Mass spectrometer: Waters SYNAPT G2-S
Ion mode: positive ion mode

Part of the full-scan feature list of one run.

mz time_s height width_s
335.160 105 8.8e2 9
292.120 105 8.7e2 10
358.156 105 5.9e2 9
146.060 106 5.2e3 4
274.110 106 3.7e3 4
238.106 106 3.5e3 6
202.107 106 3.3e3 3
257.083 106 3.2e3 6
225.123 106 3.2e3 6
216.123 106 2.9e3 5
213.111 106 2.8e3 5
131.085 106 2.5e3 7
149.060 106 2.3e3 7
224.091 106 2.3e3 7
192.066 106 2.0e3 4
195.065 106 1.9e3 4
245.186 106 1.9e3 11
127.075 106 1.4e3 3
141.091 106 1.2e3 10
282.131 106 1.1e3 5
329.122 106 1.1e3 6
133.065 106 6.9e2 23
217.123 106 6.5e2 8
241.086 107 7.9e3 5
119.049 107 7.3e3 4
332.134 107 7.0e3 5
250.111 107 6.9e3 4
137.060 107 6.2e3 4
283.165 107 6.1e3 4
445.263 107 6.0e3 4
153.055 107 5.6e3 4
462.290 107 4.4e3 3
156.102 107 4.0e3 4
171.101 107 3.8e3 4
189.052 107 2.9e3 4
107.049 107 2.9e3 5
211.144 107 2.8e3 5
372.126 107 2.5e3 7
311.169 107 2.4e3 6
125.096 107 2.4e3 5
200.128 107 2.1e3 5
128.107 107 1.9e3 8
237.160 107 1.7e3 5
125.060 107 1.6e3 4
123.080 107 1.5e3 7
211.096 107 1.4e3 8
296.159 107 1.3e3 6
290.991 107 1.1e3 4
209.080 107 7.1e2 8
145.065 107 5.2e2 12
218.081 107 4.1e2 5
265.154 108 7.0e3 4
254.102 108 5.6e3 4
180.102 108 4.0e3 4
221.129 108 3.9e3 4
178.086 108 2.9e3 4
359.134 108 2.7e3 4
283.129 108 2.6e3 4
361.149 108 2.3e3 3
269.008 108 2.1e3 4
481.178 108 1.5e3 4
117.071 108 1.1e3 11
150.056 108 1.1e3 6
228.124 108 1.0e3 18
311.113 108 9.4e2 11
235.133 108 8.5e2 39
189.091 108 7.1e2 18
191.107 109 7.4e3 4
192.102 109 3.7e3 6
295.128 109 3.6e3 5
198.113 109 3.1e3 6
406.207 109 2.8e3 4
317.153 109 2.4e3 10
167.106 109 2.2e3 13
220.097 109 2.0e3 5
153.091 109 1.9e3 9
145.101 109 1.8e3 13
152.107 109 1.3e3 5
146.096 109 1.3e3 4
232.117 109 1.1e3 5
138.055 109 1.1e3 14
173.096 109 1.0e3 13
204.101 109 8.6e2 4
281.099 109 6.6e2 12
115.055 109 5.1e2 8
221.092 110 7.1e3 3
175.086 110 6.6e3 5
130.065 110 5.3e3 4
195.101 110 4.6e3 6
175.148 110 3.8e3 4
360.201 110 3.4e3 6
271.060 110 2.9e3 3
158.060 110 2.9e3 3
256.118 110 2.8e3 4
327.140 110 1.9e3 7
242.139 110 1.8e3 17
289.069 110 1.8e3 5
207.066 110 1.6e3 4
119.085 110 1.6e3 13
225.075 110 1.5e3 3
247.087 110 1.5e3 4
106.065 110 1.1e3 5
133.052 110 6.7e2 4
166.123 111 7.5e3 4
227.139 111 6.9e3 4
506.316 111 5.1e3 3
181.086 111 3.7e3 5
387.162 111 3.3e3 4
256.154 111 2.2e3 5
423.162 111 2.1e3 7
246.170 111 1.8e3 4
135.081 111 1.7e3 10
254.138 111 1.1e3 10
238.144 111 6.9e2 20
328.222 111 6.5e2 7
229.120 111 6.2e2 9
181.133 112 7.9e3 3
276.126 112 7.0e3 4
174.091 112 4.5e3 6
153.139 112 4.1e3 5
266.139 112 2.6e3 6
671.364 112 2.6e3 5
231.113 112 2.5e3 5
330.191 112 2.4e3 8
378.057 112 2.3e3 6
160.076 112 1.9e3 6
163.075 112 1.8e3 6
174.055 112 1.6e3 4
250.145 112 1.4e3 8
188.107 112 1.3e3 4
223.144 112 1.3e3 5
193.122 112 1.1e3 18
232.133 112 6.1e2 12
236.129 112 6.1e2 8
222.113 112 4.7e2 8
189.127 113 6.1e3 6
180.065 113 5.9e3 4
123.044 113 5.8e3 5
177.055 113 5.4e3 7
269.149 113 5.4e3 5
166.086 113 5.1e3 4
177.091 113 4.4e3 5
149.096 113 4.3e3 14
207.138 113 4.0e3 8
261.091 113 3.7e3 4
132.102 113 3.2e3 5
243.135 113 3.2e3 4
252.122 113 3.0e3 7
201.124 113 2.5e3 4
181.097 113 2.1e3 5
136.076 113 1.5e3 6
219.137 113 1.1e3 13
175.112 113 1.1e3 8
158.081 115 8.1e3 5
343.136 115 3.6e3 5
143.072 115 2.9e3 9
345.158 115 2.5e3 11
331.131 115 2.3e3 6
423.562 115 2.2e3 6
340.175 115 1.2e3 7
314.196 115 9.6e2 6
375.131 115 8.9e2 7
261.123 116 7.2e3 7
176.071 116 4.5e3 5
158.096 116 3.7e3 6
163.122 116 3.0e3 5
122.060 116 2.2e3 7
148.075 116 2.0e3 8
128.071 116 2.0e3 4
253.155 116 1.5e3 4
159.091 116 1.4e3 8
281.136 116 1.3e3 3
132.080 116 1.2e3 7
346.197 116 1.0e3 6
215.104 116 9.4e2 8
126.091 116 9.2e2 6
177.164 116 8.0e2 4
239.127 116 6.9e2 14
378.167 116 6.6e2 9
288.126 116 5.4e2 13
209.117 117 5.7e3 3
550.341 117 4.9e3 3
371.130 117 3.6e3 4
313.129 117 2.8e3 11
191.107 117 2.7e3 4
295.116 117 1.7e3 6
555.298 117 1.5e3 5
533.315 117 1.5e3 3
186.112 117 1.4e3 9
249.114 117 8.5e2 9
387.104 117 8.3e2 10
187.111 117 8.0e2 19
203.106 117 5.9e2 9
221.117 117 5.5e2 10
247.074 118 6.6e3 3
172.060 118 3.3e3 3
240.121 118 3.0e3 5
253.120 118 1.5e3 6
514.158 118 1.1e3 4
260.093 118 1.1e3 5
